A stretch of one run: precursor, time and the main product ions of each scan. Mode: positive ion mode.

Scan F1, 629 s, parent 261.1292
261.1307:100 90.9756:18 158.9657:9 161.0794:8 174.0034:7 199.0324:6 216.1242:6 218.1439:6 259.1105:6 231.1361:5 138.0948:5 206.1269:5 214.1245:5 164.1050:5 148.0079:4 206.1641:4 146.0771:4 204.1465:4

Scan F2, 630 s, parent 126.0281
124.0851:100 83.0623:58 84.9055:47

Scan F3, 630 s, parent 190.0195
104.0080:100 87.9747:32 122.0225:26 105.0038:15 144.0787:13 111.0938:12 109.0882:11 130.0667:11 147.0029:10 125.0307:10 143.0850:10 123.0142:9 134.0944:8 120.9631:8 136.0876:7 148.0084:7 121.9666:5

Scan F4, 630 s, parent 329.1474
283.1514:100 90.9754:78 105.0002:43 137.0558:38 181.0864:31 207.1339:25 308.1480:25 201.0228:24 176.0807:23 327.2760:21 87.9788:20 107.9486:20 123.0317:20 158.9419:20 216.1046:20 191.0728:19 149.0526:18 261.0747:18 190.8927:17 191.0235:17 230.1369:17 83.0857:16

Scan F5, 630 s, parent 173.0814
173.0779:100 130.0610:11 158.0793:5 113.0164:5 117.0566:5

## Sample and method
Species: Homo sapiens
Acquired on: impact
Study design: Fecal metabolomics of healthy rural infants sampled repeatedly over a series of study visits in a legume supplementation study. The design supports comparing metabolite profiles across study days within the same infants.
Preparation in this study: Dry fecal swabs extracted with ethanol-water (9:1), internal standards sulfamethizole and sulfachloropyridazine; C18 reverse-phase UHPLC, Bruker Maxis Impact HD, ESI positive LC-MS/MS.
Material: feces
Clinical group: healthy
Method: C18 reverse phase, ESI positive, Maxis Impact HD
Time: day 24
Extract: ethanol-water (9:1)
Project: Malawi Legume Study
Keywords: Stool, metabolomics
